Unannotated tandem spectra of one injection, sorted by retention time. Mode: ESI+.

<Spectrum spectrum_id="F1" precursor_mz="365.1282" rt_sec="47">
<m_z>146.0569 184.1039 188.0788 220.8229 225.1084 239.1099 243.1493 296.6736 327.6950 339.0290 340.0191</m_z>
<height>880 761 999 952 642 975 832 642 975 238 594</height>
</Spectrum>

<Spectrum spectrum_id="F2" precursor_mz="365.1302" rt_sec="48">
<m_z>95.0517 110.0661 145.1009 155.0822 184.1982 192.0186 201.9598 226.0767 263.0815 314.8699 355.0899 365.1338</m_z>
<height>74 141 153 141 59 125 106 129 141 114 165 999</height>
</Spectrum>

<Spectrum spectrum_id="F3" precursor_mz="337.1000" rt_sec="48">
<m_z>132.0838 203.0672 207.1720 219.8594 222.0873 225.1051 227.0863 227.1253 260.2419 293.1732 331.2422 335.1841 337.1010</m_z>
<height>223 194 95 38 147 223 156 85 95 170 246 208 999</height>
</Spectrum>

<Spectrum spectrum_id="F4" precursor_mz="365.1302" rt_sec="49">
<m_z>102.0290 109.9911 144.9308 188.0677 205.0918 217.0737 244.9401 257.9898 301.0812 301.1364 310.9586 327.1401 335.0933 336.9467 340.6688 346.1274 361.2639 365.1352</m_z>
<height>109 122 78 98 75 83 132 80 101 106 96 109 96 96 127 98 91 999</height>
</Spectrum>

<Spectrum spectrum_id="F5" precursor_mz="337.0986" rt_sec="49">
<m_z>134.9818 146.0520 155.0254 183.0978 196.9901 198.1875 203.0021 203.0645 205.0946 223.1060 262.9107 278.1712 297.1433 322.2483 335.0569 337.1021</m_z>
<height>134 162 115 170 166 217 146 79 150 162 43 87 51 83 122 999</height>
</Spectrum>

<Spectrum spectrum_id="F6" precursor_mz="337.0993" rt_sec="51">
<m_z>104.0413 157.0617 161.8849 171.1792 175.0760 177.1653 191.1814 203.0647 227.0357 237.9633 245.0712 252.8023 278.2113 283.0793 294.2549 314.3162 317.1171 321.2739</m_z>
<height>558 602 632 793 823 676 382 573 397 470 720 735 544 999 661 323 485 705</height>
</Spectrum>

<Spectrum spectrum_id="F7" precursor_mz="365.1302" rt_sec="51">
<m_z>166.9532 179.9659 180.9953 183.1034 196.1754 209.0846 228.2288 243.0997 247.1726 278.1150 283.1563 283.9439 299.1368 321.0243 324.8083 345.1324 365.1349</m_z>
<height>71 128 115 126 101 104 87 96 65 101 115 74 87 82 52 55 999</height>
</Spectrum>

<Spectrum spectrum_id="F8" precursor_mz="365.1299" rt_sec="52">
<m_z>146.0616 191.0629 243.0901 244.0935 251.0992 255.9638 280.0865 283.1359 284.1415 289.1996 293.2517 305.2292 319.1616 341.1685 360.8365 363.0099 363.2109 365.1339</m_z>
<height>198 123 216 163 211 194 189 167 220 136 92 207 132 158 75 282 106 999</height>
</Spectrum>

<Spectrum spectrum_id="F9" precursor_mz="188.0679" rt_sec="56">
<m_z>76.0637 118.0619 119.0697 125.1104 127.9807 132.0818 132.1046 141.9561 143.0728 144.0810 146.0584 147.0594 150.0357 159.9711 166.1057 169.0920 171.0274 171.1090</m_z>
<height>606 446 425 446 351 542 414 425 765 552 999 563 574 510 552 584 457 372</height>
</Spectrum>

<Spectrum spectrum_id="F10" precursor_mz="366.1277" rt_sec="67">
<m_z>105.0344 129.0729 141.9561 161.9939 167.0639 203.0535 214.0670 229.1942 243.0905 264.1162 267.2566 273.7576 283.0258 297.1746 305.1602 331.2682 335.0977 359.2396</m_z>
<height>580 628 660 677 806 531 773 338 500 741 370 306 483 483 773 919 999 515</height>
</Spectrum>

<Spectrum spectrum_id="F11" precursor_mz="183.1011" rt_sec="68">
<m_z>97.9631 99.9669 124.0430 125.9890 140.9665 141.9572 141.9773 142.9548 142.9823 159.9609 160.9618 165.0555 183.1010</m_z>
<height>159 204 394 340 257 235 159 318 295 144 265 371 999</height>
</Spectrum>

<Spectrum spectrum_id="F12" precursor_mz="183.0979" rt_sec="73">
<m_z>97.9651 112.9561 113.9652 118.9480 139.1175 141.8943 141.9580 143.9955 146.9361 159.9669 160.0339 161.9810 167.9524 168.1098 170.1027 181.0694 181.1184 183.0995</m_z>
<height>454 249 215 225 272 239 359 253 196 469 244 249 234 258 239 268 249 999</height>
</Spectrum>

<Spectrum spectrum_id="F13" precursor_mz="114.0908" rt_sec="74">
<m_z>113.0238 114.0912</m_z>
<height>290 999</height>
</Spectrum>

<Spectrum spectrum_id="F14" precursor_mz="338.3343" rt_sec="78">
<m_z>108.9583 137.9393 182.9177 200.0751 210.0816 232.8940 238.0003 248.9940 256.2603 302.2223 310.8677 321.3038 321.8808 336.2132</m_z>
<height>111 888 611 740 999 906 759 888 814 629 370 629 703 333</height>
</Spectrum>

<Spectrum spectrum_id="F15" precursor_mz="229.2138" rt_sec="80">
<m_z>81.0915 113.9634 118.0924 120.0535 136.9175 138.0868 149.0137 151.1179 152.9536 167.1438 171.8520 178.9982 183.1037 209.0677 210.0213 211.1073 226.1193 227.0840</m_z>
<height>481 740 907 851 296 999 481 722 777 777 93 426 629 777 777 777 426 610</height>
</Spectrum>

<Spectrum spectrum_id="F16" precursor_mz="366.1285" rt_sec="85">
<m_z>115.9544 123.0995 131.0728 131.1024 140.1409 152.1030 209.1022 213.9740 223.0976 229.0256 236.9608 246.0290 302.0566 342.1848 343.2054 363.2877</m_z>
<height>764 294 842 137 686 686 725 999 588 980 980 666 392 705 509 784</height>
</Spectrum>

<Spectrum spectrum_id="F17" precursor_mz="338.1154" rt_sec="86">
<m_z>99.0082 158.9609 204.9042 227.0780 239.1688 253.0147 298.1398 315.0475 336.1843</m_z>
<height>683 648 999 648 403 648 876 981 683</height>
</Spectrum>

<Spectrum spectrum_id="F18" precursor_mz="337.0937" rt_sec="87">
<m_z>96.9690 98.9744 226.0053 247.1321 249.1637 256.9619 270.1210 279.1185 296.1393 327.1443 331.2103 334.0053 335.1484 335.2250</m_z>
<height>610 576 508 542 864 829 626 610 626 220 813 491 576 999</height>
</Spectrum>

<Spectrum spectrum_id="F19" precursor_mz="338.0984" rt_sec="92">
<m_z>117.0693 137.9838 166.9019 213.1333 223.1004 234.0559 235.9598 258.8925 273.1389 291.1667 295.1982 298.1636 318.9346 325.1745 335.3599 335.9032 336.3410 338.1008</m_z>
<height>407 281 524 320 524 397 388 397 446 378 213 359 223 368 204 359 252 999</height>
</Spectrum>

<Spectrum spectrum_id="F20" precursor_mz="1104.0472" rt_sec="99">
<m_z>183.0989 329.9978 341.8383 366.1265 471.1344 510.9841 525.0676 527.9677 631.0858 696.4244 698.7952 769.2253 788.3989 892.8667 895.9143 943.9828 1008.4155</m_z>
<height>999 39 86 258 219 273 187 375 109 172 281 289 133 343 445 258 148</height>
</Spectrum>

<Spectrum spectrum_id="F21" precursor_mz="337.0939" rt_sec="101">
<m_z>96.0696 101.9227 105.0345 183.1125 192.1405 237.1661 245.0559 249.8681 257.0195 264.0614 267.0811 280.9739 281.1040 292.1458 295.1994 310.7102 317.2168 321.2993</m_z>
<height>999 606 621 697 848 621 681 817 651 969 666 742 697 817 697 621 606 817</height>
</Spectrum>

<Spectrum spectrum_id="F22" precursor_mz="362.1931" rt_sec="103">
<m_z>105.0283 160.0844 163.0742 193.0657 199.0545 213.9418 233.0763 233.1584 274.9642 283.1229 297.1059 323.8729 328.0808 334.8460 343.1608 360.2285</m_z>
<height>632 775 795 652 693 224 795 877 754 795 897 632 326 673 999 877</height>
</Spectrum>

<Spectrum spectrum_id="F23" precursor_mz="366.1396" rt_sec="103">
<m_z>149.1010 158.9080 205.0949 238.8547 317.3370 320.3187 362.6806 363.3290 364.1223 366.1436</m_z>
<height>298 191 399 74 197 170 165 255 144 999</height>
</Spectrum>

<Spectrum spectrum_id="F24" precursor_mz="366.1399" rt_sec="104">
<m_z>120.0816 130.0174 136.9662 146.0592 159.0936 206.1307 210.9016 218.8898 231.2202 256.3016 292.9657 305.1494 305.2607 305.8452 309.1189 324.8763 353.0679 366.1432</m_z>
<height>302 147 348 139 294 163 271 248 232 410 248 348 341 348 294 155 317 999</height>
</Spectrum>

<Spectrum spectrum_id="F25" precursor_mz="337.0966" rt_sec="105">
<m_z>177.1018 185.0829 205.0635 215.0319 223.0943 229.1127 256.0500 265.0711 296.1324 335.2090 337.0999</m_z>
<height>173 118 104 149 94 128 135 104 184 135 999</height>
</Spectrum>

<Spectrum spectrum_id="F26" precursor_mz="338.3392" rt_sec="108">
<m_z>182.8881 200.0301 207.1294 223.1152 224.1003 225.1145 251.0775 273.1158 276.2197 279.0020 284.9913 294.2311 294.8494 313.1917 316.3485 336.1365 336.1876 338.3384</m_z>
<height>400 999 619 519 639 699 719 679 779 300 679 719 619 819 500 918 879 899</height>
</Spectrum>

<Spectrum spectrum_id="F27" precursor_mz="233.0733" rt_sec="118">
<m_z>85.8810 105.0201 144.0004 146.0401 160.9973 187.9915 191.9398 192.0659 195.0814 196.1364 197.0071 200.0669 203.9961 216.0518 222.9398 224.0914 229.0134 231.0298</m_z>
<height>799 690 563 981 618 727 727 799 963 818 381 818 581 890 672 999 872 599</height>
</Spectrum>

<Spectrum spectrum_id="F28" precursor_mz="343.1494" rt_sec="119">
<m_z>84.9778 105.0386 106.0385 129.0097 163.0745 237.9023 332.2364 341.2632</m_z>
<height>285 321 228 371 999 271 243 293</height>
</Spectrum>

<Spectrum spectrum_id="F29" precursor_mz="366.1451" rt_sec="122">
<m_z>121.1068 135.1184 168.0816 214.9211 231.1690 235.2418 243.1122 266.9833 305.1358 307.2359 320.0765 321.7559 326.9570 327.1550 349.9747 364.3465 366.1405</m_z>
<height>227 336 136 327 182 300 282 427 227 400 390 263 363 272 418 209 999</height>
</Spectrum>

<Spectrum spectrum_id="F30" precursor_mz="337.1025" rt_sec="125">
<m_z>80.0551 176.0674 219.0929 223.1089 236.9970 239.1005 247.3007 253.1408 263.1980 286.8454 295.1909 300.8775 302.9975 311.1903 317.0672 328.1849 333.1843 337.1069</m_z>
<height>146 163 176 150 140 179 172 137 140 98 120 172 124 133 143 172 172 999</height>
</Spectrum>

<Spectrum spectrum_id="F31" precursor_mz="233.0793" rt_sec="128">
<m_z>159.0836 160.9922 174.0504 185.9910 190.9585 212.9966 217.1355 231.1114 233.0811</m_z>
<height>165 145 213 165 131 155 175 189 999</height>
</Spectrum>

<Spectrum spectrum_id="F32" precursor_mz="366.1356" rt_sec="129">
<m_z>187.1301 200.8782 243.0873 249.0096 254.9206 278.2179 301.0158 310.2573 320.9601 329.8748 366.1385</m_z>
<height>737 229 721 688 852 688 295 737 557 803 999</height>
</Spectrum>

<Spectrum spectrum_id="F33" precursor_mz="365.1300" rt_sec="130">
<m_z>124.0042 167.0950 183.1092 191.0630 220.9738 227.1166 234.1623 241.9281 250.2486 295.0373 320.8887 321.1812 336.9871 347.8220 358.9225 359.7072 363.2530 365.1335</m_z>
<height>130 108 98 83 88 130 145 86 86 86 132 81 105 110 73 120 118 999</height>
</Spectrum>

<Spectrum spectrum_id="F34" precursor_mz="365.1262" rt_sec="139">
<m_z>241.0003 263.9963 273.8431 287.7261 290.8880 293.9170 294.9381 303.7431 319.1619 323.2462 324.1629 338.3733 339.7880 341.2350 342.0702 343.1828 348.2675 360.8482</m_z>
<height>603 930 689 827 603 638 500 999 706 483 689 500 500 792 603 844 672 655</height>
</Spectrum>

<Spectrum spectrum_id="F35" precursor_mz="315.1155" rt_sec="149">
<m_z>149.0597 167.0716 182.0573 187.0703 197.0406 203.0165 211.0549 263.2693 269.0686 276.0014 313.1564</m_z>
<height>999 280 476 252 486 93 411 364 327 140 327</height>
</Spectrum>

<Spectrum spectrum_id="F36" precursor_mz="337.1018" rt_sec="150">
<m_z>114.8914 127.9986 170.8590 175.0443 181.9765 216.9825 224.1448 277.1829 281.8581 291.1866 293.1019 310.1134 315.7962 320.8493 334.9695 337.1039</m_z>
<height>82 119 150 137 34 110 101 189 128 82 107 76 156 49 67 999</height>
</Spectrum>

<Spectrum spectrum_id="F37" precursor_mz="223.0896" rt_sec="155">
<m_z>91.9839 105.0731 134.9379 146.9916 156.9694 181.0515 206.1278 207.1063 221.0871 223.0933</m_z>
<height>777 714 587 698 238 666 222 555 523 999</height>
</Spectrum>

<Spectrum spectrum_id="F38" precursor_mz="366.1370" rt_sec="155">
<m_z>104.8997 108.0563 133.9479 165.0734 191.0739 207.0919 209.1161 211.9955 253.0997 253.2517 283.1159 285.0146 295.0406 305.0973 306.0819 339.2121 364.2018 366.1347</m_z>
<height>315 369 358 478 434 597 456 347 521 293 510 641 337 445 304 391 467 999</height>
</Spectrum>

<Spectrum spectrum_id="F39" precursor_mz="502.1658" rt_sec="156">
<m_z>127.0412 176.0912 182.0786 223.0941 230.0745 263.1205 289.0847 341.1466 345.0914 441.0482 445.1330 447.1761 470.0503 493.8575 499.5486</m_z>
<height>946 875 268 839 749 696 607 321 410 785 482 607 482 999 803</height>
</Spectrum>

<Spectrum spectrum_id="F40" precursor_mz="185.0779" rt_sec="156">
<m_z>96.9708 97.9677 98.9664 109.0974 115.0493 123.0816 140.0911 141.9608 141.9915 142.9560 144.9955 146.0544 159.9722 166.0850 167.1152 183.0332 183.1007 185.0793</m_z>
<height>237 160 226 199 199 199 215 215 144 265 105 215 237 132 199 348 999 491</height>
</Spectrum>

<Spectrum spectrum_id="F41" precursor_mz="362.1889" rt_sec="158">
<m_z>182.0785 187.0455 189.0407 203.0787 204.0840 212.1694 247.1442 271.0930 283.0857 299.6703 320.8991 321.0382 328.1345 328.2138 343.1862 345.1542 358.1195 360.2119</m_z>
<height>505 651 595 438 999 471 281 449 539 157 404 359 359 382 494 348 292 415</height>
</Spectrum>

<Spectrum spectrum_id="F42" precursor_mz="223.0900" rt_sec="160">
<m_z>84.8897 124.1217 143.1895 148.9868 149.1132 160.9922 197.0462 205.0407 207.1007 207.1408 221.1129 223.0926</m_z>
<height>221 227 187 136 295 272 272 255 102 278 74 999</height>
</Spectrum>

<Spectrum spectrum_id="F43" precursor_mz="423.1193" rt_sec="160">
<m_z>111.1317 124.0508 139.0400 147.0472 198.8102 223.0888 225.1102 252.1351 253.0271 258.1084 273.0763 291.0807 292.0807 305.1114 347.0430 379.0732 418.1064 421.1724</m_z>
<height>178 224 204 285 240 316 270 194 189 184 219 999 199 199 240 240 229 204</height>
</Spectrum>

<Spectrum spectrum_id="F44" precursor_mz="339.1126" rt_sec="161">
<m_z>139.0378 156.9421 172.1467 192.1486 247.1288 256.8405 265.1068 268.8401 269.0034 327.0865 331.2138 336.2022 336.9215 337.1052 337.1414 339.1158</m_z>
<height>94 119 168 94 101 115 255 178 154 168 206 59 133 999 217 105</height>
</Spectrum>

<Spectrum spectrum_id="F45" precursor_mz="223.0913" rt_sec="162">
<m_z>137.0595 139.0425 141.9561 142.9752 145.0748 145.0916 155.8767 171.9666 199.9850 206.1023 220.8289 221.1129 223.0951</m_z>
<height>272 156 161 257 202 227 146 111 131 55 111 111 999</height>
</Spectrum>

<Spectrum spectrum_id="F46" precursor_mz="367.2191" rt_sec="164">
<m_z>134.8641 139.0473 207.1409 238.0955 241.1116 249.1197 252.2742 256.0278 264.0876 294.1834 309.8124 319.1123 326.1657 342.9028 351.1374 357.3521 365.1359 367.2143</m_z>
<height>44 54 136 142 60 139 106 82 79 101 101 147 98 101 103 35 999 98</height>
</Spectrum>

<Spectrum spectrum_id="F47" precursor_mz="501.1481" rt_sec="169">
<m_z>136.0800 185.0881 223.0940 241.0275 259.0650 265.1097 273.1384 295.1455 296.9374 316.0968 325.0913 328.2390 351.1779 413.1190 469.4893 490.7264 494.0122 499.2214</m_z>
<height>666 637 652 681 797 739 666 840 825 898 999 912 710 666 681 825 681 855</height>
</Spectrum>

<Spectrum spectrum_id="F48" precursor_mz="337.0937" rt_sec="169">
<m_z>108.9186 132.0473 187.1245 217.2056 268.7386 269.0781 270.1173 274.0734 280.1598 284.9439 295.1840 297.0163 301.0190 307.9091 310.0922 321.1844 334.2812 335.2863</m_z>
<height>672 835 672 944 436 799 890 999 381 563 272 726 436 309 527 599 454 599</height>
</Spectrum>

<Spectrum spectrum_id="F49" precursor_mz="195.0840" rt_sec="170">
<m_z>95.8861 101.9466 121.0673 135.0535 136.0685 138.0655 143.0513 151.0417 161.0603 168.0505 169.9548 174.9890 178.0272 179.1070 181.0381 187.0538 193.0849 195.0871</m_z>
<height>116 108 121 102 116 212 146 105 130 72 124 83 77 121 119 102 94 999</height>
</Spectrum>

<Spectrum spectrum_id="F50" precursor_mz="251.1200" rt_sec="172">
<m_z>112.9773 171.0256 177.0196 184.0256 188.0406 190.0657 194.9090 197.1187 209.0356 216.0692 217.7870 218.0985 226.0560 233.2373 234.9853 249.1133 249.1949</m_z>
<height>541 423 470 470 423 576 212 529 470 118 423 588 682 376 376 999 529</height>
</Spectrum>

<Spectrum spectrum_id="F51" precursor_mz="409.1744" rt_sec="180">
<m_z>119.9922 124.0374 213.0110 213.0807 214.7896 257.2551 261.1548 263.1367 276.1335 277.1233 278.1513 295.1739 319.1084 348.0520 357.1560 373.0672 386.1545 407.1819</m_z>
<height>898 863 593 863 525 457 610 694 423 610 711 491 728 576 559 999 474 423</height>
</Spectrum>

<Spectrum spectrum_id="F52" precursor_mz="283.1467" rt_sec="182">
<m_z>99.0813 109.0642 117.0454 119.0891 125.1281 134.0631 134.1046 149.1301 165.9696 181.0836 225.1143 226.9606 227.0745 233.2007 243.1213 265.1430 275.0366 281.1349</m_z>
<height>322 510 302 335 335 389 342 369 302 302 530 335 302 355 295 563 349 999</height>
</Spectrum>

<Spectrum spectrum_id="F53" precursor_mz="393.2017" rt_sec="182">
<m_z>167.0715 177.0990 197.0824 207.1091 259.1549 263.1464 271.1652 277.1067 303.0634 309.2798 315.0504 323.1960 332.7366 348.3974 358.4361 360.2433 376.1259 391.1613</m_z>
<height>809 999 723 654 568 809 603 585 603 672 603 654 844 603 947 637 585 637</height>
</Spectrum>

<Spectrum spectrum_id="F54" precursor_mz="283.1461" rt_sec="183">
<m_z>95.0888 103.0712 105.0711 128.0753 130.0538 157.1217 161.1312 196.0723 217.1150 217.1502 255.1082 259.1006 263.0917 265.1420 267.1589 279.1350 281.1334 281.1684</m_z>
<height>328 376 456 376 344 320 360 320 360 432 368 320 447 376 432 320 999 472</height>
</Spectrum>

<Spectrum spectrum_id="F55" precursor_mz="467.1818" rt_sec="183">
<m_z>127.0839 135.1138 153.1302 165.0071 191.0891 235.0953 241.1363 246.9756 281.1324 283.1548 300.0946 389.2037 393.7087 418.6763 419.2182 448.2337 465.1562 467.1874</m_z>
<height>174 136 184 136 143 190 146 168 387 241 165 190 171 174 165 140 165 999</height>
</Spectrum>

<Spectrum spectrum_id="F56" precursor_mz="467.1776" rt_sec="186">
<m_z>127.1265 143.0038 223.0943 225.1094 229.1579 243.0874 253.1474 260.1557 283.1514 313.0472 346.2278 378.1283 383.0517 391.1183 400.0956 403.2518 464.9469 465.1646</m_z>
<height>618 777 650 713 523 618 761 666 571 587 650 793 793 602 571 761 999 618</height>
</Spectrum>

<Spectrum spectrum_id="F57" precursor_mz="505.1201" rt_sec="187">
<m_z>181.0596 189.0053 197.0546 211.0665 216.9948 235.0861 239.1254 254.9843 262.1434 267.1589 298.1910 321.1527 335.1483 401.1124 473.9121 502.2263 503.2214 503.3217</m_z>
<height>599 749 699 633 683 699 799 649 999 799 783 766 699 749 649 666 732 649</height>
</Spectrum>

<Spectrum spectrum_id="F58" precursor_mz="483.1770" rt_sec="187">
<m_z>126.0404 175.1049 177.0169 181.0519 184.0822 189.0654 205.0748 246.1347 283.1528 332.1016 390.2525 399.1493 437.2320 445.8725 481.1658 481.2519 481.3586 483.1819</m_z>
<height>292 280 345 310 263 286 298 327 269 304 315 257 286 257 280 567 292 999</height>
</Spectrum>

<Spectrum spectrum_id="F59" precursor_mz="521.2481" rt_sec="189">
<m_z>98.9764 193.0932 219.0937 227.1616 265.1400 267.1588 281.1317 295.1980 299.1919 323.1496 381.0598 404.0715 425.1109 437.2780 480.9921 488.7317 519.1467 521.2559</m_z>
<height>248 300 237 248 445 445 248 277 231 254 266 237 260 237 306 260 271 999</height>
</Spectrum>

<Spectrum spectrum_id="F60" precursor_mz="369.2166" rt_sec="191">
<m_z>185.0935 203.0774 219.0605 225.1470 226.1050 234.1316 235.1346 266.0860 319.0904 320.1152 349.0960 351.1802 360.1109 362.8771 366.1527 367.0940 367.1470 367.2115</m_z>
<height>244 227 227 261 331 238 232 250 308 308 331 296 267 285 308 227 232 999</height>
</Spectrum>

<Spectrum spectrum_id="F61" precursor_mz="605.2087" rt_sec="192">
<m_z>129.0661 207.0721 247.0976 327.1730 365.1345 396.7991 397.1203 434.7057 502.2398 507.1852 540.6840 587.1103 597.2668 600.2036 602.7027 603.2075 603.5483 605.2169</m_z>
<height>153 127 144 144 150 144 170 144 121 150 158 141 141 138 150 391 144 999</height>
</Spectrum>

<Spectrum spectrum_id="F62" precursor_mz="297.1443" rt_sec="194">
<m_z>105.0332 132.0541 135.0791 149.1400 157.0244 173.0673 195.0854 211.0750 212.0799 213.0860 225.0894 226.0981 239.2425 241.0881 267.0828 279.1361 295.1165 295.1541</m_z>
<height>225 234 220 230 279 234 211 446 279 230 405 234 257 364 459 999 266 270</height>
</Spectrum>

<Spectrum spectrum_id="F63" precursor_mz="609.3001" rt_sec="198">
<m_z>129.0954 209.0212 211.0837 268.1257 269.0619 293.0849 304.0726 307.1563 311.1792 313.1491 323.1402 332.1234 334.0522 353.1539 365.1293 366.1325 472.6734 505.1965</m_z>
<height>451 460 504 504 460 531 539 814 531 707 495 477 451 486 999 504 451 460</height>
</Spectrum>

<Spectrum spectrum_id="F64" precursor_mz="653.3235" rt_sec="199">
<m_z>130.0628 184.0876 196.0805 205.0890 218.1308 325.2028 327.2087 337.1086 351.9954 352.1784 367.1667 395.1857 426.2523 432.1487 584.8116 587.7658 633.3475 649.6267</m_z>
<height>674 610 649 545 596 662 545 999 765 532 545 596 545 674 636 558 714 791</height>
</Spectrum>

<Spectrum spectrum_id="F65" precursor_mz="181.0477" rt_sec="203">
<m_z>97.9670 110.0307 110.8570 113.9610 135.0804 139.0401 141.0870 141.9583 143.9597 153.0547 170.9240 181.0516</m_z>
<height>98 119 135 146 135 186 132 115 142 169 146 999</height>
</Spectrum>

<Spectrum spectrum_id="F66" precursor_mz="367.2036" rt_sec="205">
<m_z>81.9521 183.1007 215.1457 219.1403 223.1181 249.1196 291.1019 310.0891 311.1590 313.8612 333.2090 339.8981 347.1287 349.1919 350.1868 365.1378 365.1725 367.2063</m_z>
<height>135 93 113 107 83 97 109 85 107 103 137 101 101 165 101 999 107 647</height>
</Spectrum>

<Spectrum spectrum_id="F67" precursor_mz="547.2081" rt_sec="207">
<m_z>116.0785 167.0715 197.0265 201.0333 239.1252 250.9259 267.1555 299.9186 305.1376 307.1512 322.0984 334.6964 371.1591 382.1211 382.2028 410.1674 545.2875 547.2130</m_z>
<height>98 125 101 110 107 101 400 107 168 212 123 112 121 116 152 121 110 999</height>
</Spectrum>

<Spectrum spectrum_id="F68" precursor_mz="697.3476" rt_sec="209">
<m_z>112.9901 254.1015 280.1568 295.9064 317.1704 342.1624 359.1258 367.1888 376.1455 390.1860 393.1852 419.2304 457.1817 530.1423 533.0380 544.3231 694.7028 695.2109</m_z>
<height>775 792 775 757 792 947 775 757 947 878 775 792 861 999 809 809 757 809</height>
</Spectrum>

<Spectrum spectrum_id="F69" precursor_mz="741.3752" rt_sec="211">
<m_z>231.1054 265.3046 281.8350 283.1564 319.1620 319.2118 337.0969 353.1841 401.1722 411.2407 482.2458 509.1772 525.1407 554.7228 622.6942 629.5270 630.7211 682.5179</m_z>
<height>721 655 754 737 688 770 688 672 918 705 754 705 901 999 688 983 786 721</height>
</Spectrum>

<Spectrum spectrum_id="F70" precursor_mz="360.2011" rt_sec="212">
<m_z>106.0343 142.8705 166.0878 185.1100 203.0818 215.0728 219.1168 226.0412 233.0733 235.0983 241.1374 249.1117 276.0610 285.1676 317.1208 323.1819 351.1946 351.7066</m_z>
<height>519 401 417 448 433 401 386 401 448 511 999 582 378 488 535 417 401 448</height>
</Spectrum>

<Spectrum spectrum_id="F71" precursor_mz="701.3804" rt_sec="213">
<m_z>181.0461 182.0464 193.0932 198.9869 211.0519 236.0849 237.8036 253.0779 312.0547 315.1529 339.1754 344.0902 393.1872 511.7084 518.7108 577.9442 699.3698 701.3903</m_z>
<height>296 285 273 279 268 257 279 251 251 268 251 296 301 285 346 357 871 999</height>
</Spectrum>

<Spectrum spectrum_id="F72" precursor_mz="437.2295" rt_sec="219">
<m_z>111.0436 177.0646 240.1266 274.1371 296.1453 327.1043 331.1833 340.6690 362.1840 384.2054 391.1929 393.7106 399.1375 415.2257 417.1510 435.1536 435.2339 437.2351</m_z>
<height>219 167 185 171 164 209 285 174 167 188 195 174 174 306 289 313 313 999</height>
</Spectrum>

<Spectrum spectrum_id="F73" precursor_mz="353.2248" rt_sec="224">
<m_z>115.0536 122.0218 137.0546 161.1360 179.0697 197.1298 204.0755 209.1190 223.9809 238.0996 268.1582 271.1094 275.9978 289.1591 319.1556 351.1826 351.2138 353.2297</m_z>
<height>152 106 128 190 138 103 136 114 125 103 138 103 106 166 117 413 244 999</height>
</Spectrum>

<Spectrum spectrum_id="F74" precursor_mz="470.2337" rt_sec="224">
<m_z>121.0081 133.0441 135.0720 165.0989 233.0710 234.0796 234.9851 261.1106 310.1624 320.1722 341.1870 352.2006 375.1960 407.2701 445.2253 467.2608 468.2641 470.2328</m_z>
<height>338 331 338 420 779 503 331 324 331 324 351 331 344 413 393 999 372 579</height>
</Spectrum>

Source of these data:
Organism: Homo sapiens
MS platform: maXis
Preparation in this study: Moist swabs (50% ethanol), extracted in ethanol-water (1:1); reverse-phase C18 LC, ESI positive, Bruker maXis Impact MS/MS.
Study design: Skin swabs from many body sites of two healthy volunteers were analysed by LC-MS/MS to map the molecular composition of the skin surface in 3D. Beauty products used by the subjects and blanks are also included.
Clinical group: healthy
Extract: ethanol-water (1:1)
Material: skin swab
Method: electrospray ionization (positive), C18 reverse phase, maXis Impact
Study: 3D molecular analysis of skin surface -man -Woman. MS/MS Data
